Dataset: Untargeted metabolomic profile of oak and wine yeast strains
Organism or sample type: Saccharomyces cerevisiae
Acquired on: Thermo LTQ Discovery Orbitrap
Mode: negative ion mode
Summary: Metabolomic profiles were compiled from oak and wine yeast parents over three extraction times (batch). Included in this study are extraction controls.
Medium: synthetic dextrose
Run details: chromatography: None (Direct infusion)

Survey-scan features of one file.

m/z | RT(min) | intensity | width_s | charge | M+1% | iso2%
164.061 | 0.04 | 5.3e4 | 6 | - | - | -
381.231 | 0.05 | 3.6e4 | 3 | - | - | -
72.912 | 0.05 | 5.5e4 | 6 | - | - | -
655.689 | 0.06 | 2.4e5 | 3 | - | - | -
655.532 | 0.06 | 2.0e5 | 2 | - | - | -
164.012 | 0.07 | 8.9e4 | 3 | - | - | -
96.960 | 0.08 | 3.4e6 | 1 | - | - | -
655.944 | 0.08 | 2.3e5 | 4 | - | - | -
655.993 | 0.09 | 4.9e5 | 5 | - | - | -
145.062 | 0.09 | 2.3e5 | 4 | - | - | -
194.946 | 0.09 | 4.9e4 | 3 | - | - | -
656.337 | 0.10 | 3.2e5 | 5 | - | - | -
656.595 | 0.10 | 1.2e5 | 4 | - | - | -
164.015 | 0.10 | 9.5e4 | 4 | - | - | -
72.918 | 0.10 | 8.2e4 | 2 | - | - | -
164.087 | 0.10 | 8.0e4 | 3 | - | - | -
115.077 | 0.10 | 2.7e4 | 3 | - | - | -
656.631 | 0.10 | 7.7e4 | 2 | - | - | -
306.076 | 0.10 | 6.9e4 | 3 | - | - | -
164.126 | 0.10 | 4.0e4 | 3 | - | - | -
314.864 | 0.11 | 1.2e5 | 6 | - | - | -
314.877 | 0.11 | 8.5e4 | 5 | - | - | -
97.960 | 0.11 | 7.9e4 | 9 | - | - | -
164.004 | 0.11 | 7.2e4 | 4 | - | - | -
199.170 | 0.11 | 6.5e4 | 10 | - | - | -
72.881 | 0.11 | 6.4e4 | 8 | - | - | -
180.060 | 0.11 | 4.8e4 | 12 | - | - | -
96.960 | 0.12 | 1.2e7 | 4 | - | - | -
227.202 | 0.12 | 1.5e6 | 9 | 1 | 12 | -
325.184 | 0.12 | 1.0e5 | 9 | - | - | -
292.895 | 0.12 | 8.5e4 | 4 | - | - | -
299.259 | 0.12 | 6.4e4 | 8 | - | - | -
72.852 | 0.12 | 6.3e4 | 5 | - | - | -
72.886 | 0.12 | 3.7e4 | 5 | - | - | -
81.644 | 0.12 | 2.5e4 | 3 | - | - | -
196.544 | 0.12 | 2.1e4 | 4 | - | - | -
655.883 | 0.13 | 4.4e5 | 3 | - | - | -
655.922 | 0.13 | 3.9e5 | 6 | - | - | -
91.040 | 0.13 | 1.7e5 | 9 | - | - | -
281.248 | 0.13 | 1.2e5 | 10 | - | - | -
163.976 | 0.13 | 9.0e4 | 10 | - | - | -
163.989 | 0.13 | 8.2e4 | 7 | - | - | -
332.847 | 0.13 | 5.6e4 | 6 | - | - | -
297.153 | 0.13 | 4.2e4 | 10 | - | - | -
655.833 | 0.14 | 2.8e5 | 6 | - | - | -
163.900 | 0.14 | 8.2e4 | 3 | - | - | -
81.953 | 0.14 | 5.9e4 | 7 | - | - | -
72.857 | 0.14 | 4.4e4 | 5 | - | - | -
72.839 | 0.14 | 4.0e4 | 3 | - | - | -
339.200 | 0.14 | 3.4e4 | 10 | - | - | -
79.958 | 0.14 | 1.2e6 | 8 | - | - | -
655.677 | 0.14 | 3.9e5 | 5 | - | - | -
311.169 | 0.14 | 1.0e5 | 9 | - | - | -
163.937 | 0.14 | 7.8e4 | 4 | - | - | -
163.892 | 0.14 | 7.4e4 | 5 | - | - | -
72.850 | 0.14 | 6.1e4 | 9 | - | - | -
163.916 | 0.14 | 5.7e4 | 2 | - | - | -
72.847 | 0.14 | 5.4e4 | 5 | - | - | -
72.855 | 0.14 | 5.3e4 | 4 | - | - | -
163.887 | 0.14 | 4.2e4 | 3 | - | - | -
233.883 | 0.14 | 3.3e4 | 6 | - | - | -
98.956 | 0.15 | 5.5e5 | 9 | - | - | -
655.785 | 0.15 | 3.6e5 | 7 | - | - | -
655.741 | 0.15 | 3.0e5 | 5 | - | - | -
253.217 | 0.15 | 9.2e4 | 8 | - | - | -
466.773 | 0.15 | 7.5e4 | 6 | - | - | -
428.818 | 0.15 | 4.7e4 | 4 | - | - | -
656.825 | 0.15 | 4.6e4 | 3 | - | - | -
450.797 | 0.15 | 3.8e4 | 6 | - | - | -
194.928 | 0.16 | 2.3e6 | 7 | - | - | -
330.851 | 0.16 | 2.8e5 | 7 | - | - | -
171.139 | 0.16 | 1.2e5 | 9 | - | - | -
98.965 | 0.16 | 1.1e5 | 8 | - | - | -
163.925 | 0.16 | 1.1e5 | 8 | - | - | -
163.904 | 0.16 | 1.0e5 | 4 | - | - | -
163.862 | 0.16 | 1.0e5 | 3 | - | - | -
72.853 | 0.16 | 8.1e4 | 2 | - | - | -
163.880 | 0.16 | 8.0e4 | 3 | - | - | -
163.867 | 0.16 | 8.0e4 | 2 | - | - | -
163.874 | 0.16 | 7.7e4 | 4 | - | - | -
218.905 | 0.16 | 6.4e4 | 10 | - | - | -
488.755 | 0.16 | 6.3e4 | 7 | - | - | -
72.831 | 0.16 | 5.9e4 | 3 | - | - | -
72.826 | 0.16 | 5.7e4 | 3 | - | - | -
72.827 | 0.16 | 5.7e4 | 3 | - | - | -
72.838 | 0.16 | 5.5e4 | 4 | - | - | -
163.851 | 0.16 | 5.4e4 | 3 | - | - | -
72.841 | 0.16 | 5.1e4 | 3 | - | - | -
72.835 | 0.16 | 5.0e4 | 3 | - | - | -
72.836 | 0.16 | 4.6e4 | 3 | - | - | -
163.836 | 0.16 | 3.6e4 | 3 | - | - | -
504.729 | 0.17 | 8.6e4 | 6 | - | - | -
163.931 | 0.17 | 8.4e4 | 5 | - | - | -
72.862 | 0.17 | 8.1e4 | 5 | - | - | -
163.883 | 0.17 | 7.7e4 | 3 | - | - | -
265.148 | 0.17 | 7.5e4 | 10 | - | - | -
215.033 | 0.17 | 7.2e4 | 4 | - | - | -
195.675 | 0.17 | 6.8e4 | 15 | - | - | -
72.859 | 0.17 | 6.2e4 | 9 | - | - | -
677.496 | 0.17 | 5.8e4 | 12 | - | - | -
